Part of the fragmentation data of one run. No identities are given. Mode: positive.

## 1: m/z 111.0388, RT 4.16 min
[79.0180, 12]; [87.0044, 77]; [88.0224, 73]; [96.0097, 100]; [97.0274, 48]; [98.0032, 5]; [100.0333, 5]; [105.0152, 8]; [106.0141, 4]; [109.0178, 5]

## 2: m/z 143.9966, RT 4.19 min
[79.0161, 46]; [84.9604, 14]; [87.9024, 4]; [88.0235, 100]; [97.0006, 8]; [97.0278, 72]; [100.0348, 23]; [111.0398, 54]; [116.0017, 6]; [120.0469, 11]; [121.9650, 16]

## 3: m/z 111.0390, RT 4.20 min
[78.0002, 19]; [79.0190, 39]; [82.9943, 17]; [87.0035, 100]; [88.0242, 46]; [88.9539, 14]; [88.9898, 10]; [90.9477, 10]; [96.0074, 91]; [97.0285, 47]; [98.0305, 10]; [105.0145, 28]; [109.0369, 18]; [109.1237, 9]

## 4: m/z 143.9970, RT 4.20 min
[79.0182, 34]; [79.0748, 15]; [84.9587, 31]; [88.0229, 100]; [97.0282, 32]; [100.0308, 11]; [101.0687, 17]; [102.9670, 26]; [109.0317, 16]; [110.0213, 13]; [120.0471, 13]; [121.9640, 43]; [122.0172, 43]; [143.9983, 27]

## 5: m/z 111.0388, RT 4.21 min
[74.9340, 5]; [77.9983, 9]; [79.0174, 27]; [84.0433, 7]; [87.0034, 100]; [88.0239, 36]; [90.9505, 7]; [96.0097, 73]; [97.0282, 62]; [100.0363, 7]; [100.9495, 11]; [105.0137, 12]; [106.0209, 12]; [107.0123, 7]

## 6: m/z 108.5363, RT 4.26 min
[77.0012, 8]; [87.0028, 79]; [92.9000, 5]; [95.0105, 27]; [96.0091, 100]; [98.0125, 10]; [104.0360, 20]; [105.0108, 25]; [105.8755, 4]

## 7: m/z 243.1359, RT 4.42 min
[175.0299, 9]; [176.9375, 6]; [177.0147, 7]; [184.8965, 7]; [186.9979, 7]; [192.9991, 7]; [198.0026, 9]; [201.0128, 8]; [207.9881, 12]; [218.0070, 6]; [221.0395, 7]; [230.9262, 8]; [236.9398, 10]; [243.1336, 100]

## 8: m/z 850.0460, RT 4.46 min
[245.9360, 7]; [246.9246, 5]; [299.9269, 4]; [319.9418, 7]; [543.9709, 5]; [675.9800, 7]; [808.0016, 100]; [808.9981, 17]

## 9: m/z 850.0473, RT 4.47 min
[236.9577, 5]; [245.9341, 11]; [246.9177, 7]; [319.9343, 4]; [337.9656, 5]; [341.9084, 4]; [675.9818, 12]; [695.9774, 7]; [808.0034, 100]; [809.0065, 27]

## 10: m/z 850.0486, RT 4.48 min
[245.9370, 11]; [259.9279, 5]; [317.9420, 5]; [348.9878, 5]; [359.9510, 5]; [391.9307, 6]; [591.1395, 5]; [625.0069, 5]; [655.9686, 6]; [675.9891, 7]; [747.1740, 5]; [808.0023, 100]; [808.9993, 17]; [850.0420, 12]

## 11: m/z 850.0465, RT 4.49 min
[167.9384, 5]; [228.9119, 9]; [233.9850, 5]; [243.9375, 4]; [245.9383, 14]; [246.9232, 5]; [247.9314, 6]; [635.9641, 4]; [675.9794, 6]; [808.0007, 100]; [809.0113, 11]

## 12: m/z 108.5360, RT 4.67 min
[77.9976, 5]; [86.0085, 12]; [87.0053, 81]; [87.0794, 10]; [95.0106, 11]; [96.0102, 100]; [97.0283, 21]; [98.0122, 12]; [101.0369, 8]; [104.0204, 12]; [105.0095, 20]; [106.0345, 9]

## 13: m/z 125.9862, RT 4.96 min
[82.0660, 11]; [84.9600, 100]; [102.9708, 9]; [125.9857, 8]

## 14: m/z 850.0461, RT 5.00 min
[233.9675, 6]; [243.9336, 6]; [245.9324, 6]; [246.9204, 8]; [247.9458, 6]; [248.9186, 6]; [512.2377, 7]; [592.0257, 6]; [602.3290, 6]; [645.5038, 6]; [675.9868, 6]; [695.9946, 10]; [808.0002, 100]; [809.0068, 29]

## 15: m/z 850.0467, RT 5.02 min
[246.9177, 4]; [655.9730, 5]; [675.9788, 12]; [808.0036, 100]; [809.0084, 13]; [809.9868, 4]; [850.0452, 17]

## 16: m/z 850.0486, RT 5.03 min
[118.0364, 5]; [227.9206, 5]; [243.9450, 6]; [245.9346, 8]; [246.9201, 5]; [543.9714, 5]; [560.7833, 6]; [563.9700, 6]; [807.9999, 100]; [808.0900, 5]; [808.9431, 5]; [809.0082, 24]; [810.0032, 6]; [850.0415, 19]

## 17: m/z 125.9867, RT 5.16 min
[84.9604, 100]; [92.0181, 12]; [97.0263, 10]; [100.0755, 5]; [111.9926, 5]; [120.9725, 8]

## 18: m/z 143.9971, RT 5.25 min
[79.0183, 45]; [84.9609, 32]; [88.0234, 100]; [89.0248, 6]; [97.0279, 59]; [99.0262, 6]; [100.0331, 39]; [102.0325, 16]; [109.0397, 12]; [111.0388, 42]; [114.9588, 5]; [116.0090, 6]; [122.0014, 7]; [122.0208, 9]

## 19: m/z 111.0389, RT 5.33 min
[79.0180, 23]; [86.9704, 10]; [87.0048, 100]; [88.0037, 21]; [88.0240, 55]; [94.0282, 14]; [96.0094, 58]; [97.0073, 20]; [97.0263, 24]; [109.0172, 30]

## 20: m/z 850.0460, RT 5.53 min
[182.9681, 8]; [212.9129, 5]; [245.9321, 12]; [250.9164, 5]; [359.9603, 6]; [372.8365, 5]; [495.9591, 5]; [602.8468, 5]; [650.7903, 6]; [675.9773, 14]; [693.9845, 8]; [808.0038, 100]; [809.0096, 13]; [850.0469, 4]

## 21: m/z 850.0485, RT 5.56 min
[185.0099, 5]; [212.9154, 9]; [234.9661, 6]; [241.9495, 5]; [245.9327, 8]; [284.8923, 5]; [543.9640, 6]; [553.9992, 5]; [675.9713, 26]; [676.9894, 6]; [695.9820, 5]; [808.0017, 100]; [808.9998, 33]; [850.0543, 7]

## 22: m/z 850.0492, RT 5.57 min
[175.9878, 5]; [245.9346, 19]; [246.9200, 4]; [317.9365, 5]; [523.9609, 9]; [543.9744, 6]; [563.9850, 6]; [583.9901, 4]; [675.9765, 19]; [807.9234, 6]; [807.9999, 100]; [808.1033, 6]; [809.0228, 9]; [850.0408, 6]

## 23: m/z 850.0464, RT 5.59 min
[166.9619, 8]; [173.9924, 12]; [185.9328, 9]; [243.9406, 17]; [245.9406, 11]; [339.9500, 9]; [359.9489, 10]; [431.9468, 10]; [451.9891, 8]; [675.9794, 17]; [808.0049, 100]; [808.0798, 9]; [809.0004, 11]; [810.0139, 12]

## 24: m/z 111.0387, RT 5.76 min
[87.0042, 100]; [88.0219, 33]; [93.0669, 8]; [94.8891, 4]; [96.0141, 8]; [97.0273, 17]; [105.0097, 7]; [111.0400, 7]

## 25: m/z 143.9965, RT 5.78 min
[79.0182, 21]; [88.0236, 100]; [90.0183, 7]; [97.0281, 51]; [98.0267, 6]; [100.0317, 15]; [111.0390, 34]; [120.0537, 4]

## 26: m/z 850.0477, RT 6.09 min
[212.9107, 8]; [220.9970, 8]; [243.9454, 7]; [245.9331, 8]; [246.9210, 12]; [425.2226, 7]; [543.9611, 7]; [563.9594, 9]; [573.6605, 7]; [695.0198, 6]; [807.9993, 100]; [808.9934, 23]; [809.9807, 7]; [850.0463, 10]

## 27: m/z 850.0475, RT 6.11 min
[141.0427, 8]; [225.9327, 15]; [227.9299, 13]; [243.9320, 7]; [246.9081, 7]; [431.9437, 8]; [439.9894, 8]; [523.9578, 10]; [524.7449, 7]; [543.9637, 11]; [675.9802, 25]; [764.5674, 8]; [808.0020, 100]; [808.9982, 25]

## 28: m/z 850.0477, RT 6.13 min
[95.0096, 7]; [148.9630, 8]; [164.9638, 8]; [227.9370, 8]; [243.9352, 16]; [245.9347, 9]; [339.9402, 9]; [417.1811, 7]; [543.9601, 8]; [675.9708, 12]; [676.0156, 8]; [695.9832, 10]; [808.0007, 100]; [809.0047, 23]

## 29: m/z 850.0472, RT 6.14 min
[175.9899, 11]; [230.9249, 5]; [245.9371, 14]; [246.9211, 6]; [299.9203, 4]; [319.9331, 10]; [327.9900, 5]; [464.3788, 5]; [563.9721, 10]; [675.9872, 12]; [805.5184, 6]; [808.0034, 100]; [808.9944, 24]; [850.0461, 10]

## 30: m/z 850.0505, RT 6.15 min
[210.9178, 10]; [236.9578, 9]; [246.9139, 14]; [248.9090, 9]; [317.9426, 10]; [401.9465, 8]; [482.7959, 11]; [675.9791, 10]; [676.9794, 8]; [677.9614, 8]; [693.9990, 9]; [808.0060, 100]; [808.1363, 9]; [808.9824, 21]

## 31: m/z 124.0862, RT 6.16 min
[79.0167, 26]; [81.0132, 8]; [83.0599, 7]; [88.0246, 9]; [90.0186, 6]; [97.0277, 26]; [98.0309, 12]; [99.0235, 10]; [100.0323, 17]; [111.0353, 8]; [124.0837, 100]

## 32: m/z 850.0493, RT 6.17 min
[175.9911, 11]; [212.9140, 10]; [226.9439, 7]; [245.9319, 16]; [246.9250, 9]; [247.9331, 13]; [411.9399, 7]; [501.8739, 7]; [675.9758, 18]; [676.9873, 8]; [725.0138, 8]; [807.8687, 12]; [807.9985, 100]; [809.0034, 33]

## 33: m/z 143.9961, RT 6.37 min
[79.0181, 33]; [88.0231, 100]; [97.0303, 34]; [102.0269, 8]; [103.0395, 8]; [106.0319, 4]; [111.0463, 5]; [120.0117, 5]; [121.9629, 12]; [140.0283, 6]

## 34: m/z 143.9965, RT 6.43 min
[79.0183, 26]; [88.0231, 100]; [97.0281, 69]; [100.0333, 8]; [102.0322, 16]; [111.0389, 33]; [121.9603, 7]

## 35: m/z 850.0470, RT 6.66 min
[210.9160, 9]; [245.9353, 18]; [254.9699, 9]; [268.9179, 9]; [289.9494, 12]; [297.9628, 9]; [357.9713, 10]; [432.9402, 12]; [546.6024, 9]; [655.9986, 12]; [675.9916, 9]; [808.0029, 100]; [809.0104, 14]; [850.0422, 15]

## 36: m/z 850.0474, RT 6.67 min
[168.9641, 5]; [233.9884, 5]; [243.9417, 7]; [247.9313, 7]; [251.9244, 5]; [266.9257, 6]; [299.9282, 9]; [313.9645, 5]; [460.9850, 9]; [543.9858, 5]; [675.9789, 7]; [807.9998, 100]; [809.0109, 18]; [850.0479, 20]

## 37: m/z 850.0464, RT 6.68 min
[160.9827, 5]; [185.0765, 7]; [245.9394, 15]; [247.9347, 7]; [254.9752, 7]; [431.9462, 7]; [451.9760, 7]; [563.9567, 8]; [675.9833, 7]; [756.7463, 8]; [807.9288, 5]; [808.0004, 100]; [809.0034, 12]; [850.0402, 16]

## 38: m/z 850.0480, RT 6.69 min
[140.9937, 7]; [199.9321, 7]; [232.9199, 7]; [254.9708, 7]; [256.9643, 7]; [348.9649, 8]; [655.9560, 7]; [675.9692, 7]; [676.9640, 11]; [807.9988, 100]; [809.0093, 24]; [810.0098, 7]; [810.0378, 7]; [850.0494, 17]

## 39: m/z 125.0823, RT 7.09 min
[84.9596, 11]; [125.0847, 100]

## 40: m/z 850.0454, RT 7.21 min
[224.8840, 8]; [245.9393, 12]; [246.9214, 10]; [271.9417, 7]; [323.2769, 7]; [352.7561, 7]; [563.9658, 11]; [675.9786, 14]; [696.0074, 14]; [807.9293, 7]; [807.9966, 100]; [809.0046, 9]; [810.7847, 7]; [850.0449, 8]

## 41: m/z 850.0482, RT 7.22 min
[175.9885, 13]; [205.9323, 11]; [233.9934, 8]; [245.9308, 9]; [245.9572, 11]; [246.9225, 11]; [298.9236, 8]; [329.9751, 7]; [564.0032, 11]; [655.9754, 8]; [675.9689, 21]; [808.0016, 100]; [809.0099, 22]; [810.0075, 11]

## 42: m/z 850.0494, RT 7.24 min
[227.9329, 11]; [228.9080, 11]; [229.9439, 11]; [236.9612, 14]; [237.9667, 13]; [245.9341, 55]; [248.9205, 17]; [255.0075, 11]; [319.9342, 17]; [675.9811, 27]; [693.9918, 12]; [807.9992, 100]; [809.0186, 20]; [850.0454, 18]

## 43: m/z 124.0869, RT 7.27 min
[108.0623, 5]; [124.0866, 100]

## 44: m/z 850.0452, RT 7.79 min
[140.0756, 7]; [245.9339, 9]; [249.8808, 8]; [301.2243, 9]; [451.9506, 8]; [563.9702, 9]; [631.7405, 7]; [675.9906, 11]; [690.7609, 8]; [717.5979, 9]; [778.4816, 7]; [807.9954, 100]; [808.9477, 11]; [809.0005, 17]

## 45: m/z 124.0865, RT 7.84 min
[84.0525, 4]; [124.0865, 100]

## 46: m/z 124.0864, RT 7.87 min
[83.0562, 5]; [124.0862, 100]

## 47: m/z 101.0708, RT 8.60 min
[100.0509, 6]; [100.0757, 29]; [100.1100, 5]; [101.0466, 5]; [101.0714, 100]; [101.1358, 5]

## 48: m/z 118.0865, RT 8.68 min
[117.0660, 11]; [117.7977, 4]; [118.0861, 100]; [118.1893, 4]

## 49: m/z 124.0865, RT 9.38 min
[83.0604, 1]; [124.0864, 100]

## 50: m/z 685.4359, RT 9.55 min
[82.9443, 4]; [261.9104, 6]; [339.1391, 4]; [349.0863, 3]; [401.2944, 4]; [427.8655, 4]; [446.9482, 2]; [559.0424, 5]; [566.5674, 4]; [639.9831, 3]; [667.6853, 4]; [669.7302, 4]; [685.4422, 100]

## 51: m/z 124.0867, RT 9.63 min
[83.0576, 4]; [124.0861, 100]

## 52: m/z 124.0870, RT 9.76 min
[84.0392, 1]; [124.0869, 100]

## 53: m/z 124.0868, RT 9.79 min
[83.0598, 7]; [124.0858, 100]

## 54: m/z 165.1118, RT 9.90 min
[81.0622, 6]; [82.0305, 5]; [83.0596, 8]; [84.0427, 6]; [84.0567, 9]; [123.0909, 6]; [124.0384, 4]; [124.0881, 30]; [125.0438, 4]; [125.0803, 10]; [126.1217, 8]; [147.0898, 6]; [148.0873, 15]; [165.1140, 100]

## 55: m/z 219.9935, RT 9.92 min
[82.9444, 19]; [90.9764, 100]; [109.0762, 7]; [134.0807, 5]; [161.0182, 5]; [173.9912, 18]; [177.1068, 8]; [193.1534, 5]

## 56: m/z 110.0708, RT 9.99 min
[83.0672, 2]; [110.0713, 100]

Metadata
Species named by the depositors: Homo sapiens
Instrument: maXis
Sample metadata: strain: Prevotella amnii CRIS 21A-A; method: C18 reverse phase, positive ESI, maXis Impact HD; material: culture supernatant; extract: SPE, 100% methanol elution; setting: anaerobic; medium: brain heart infusion broth
Title: HMP cultures full set
Accession: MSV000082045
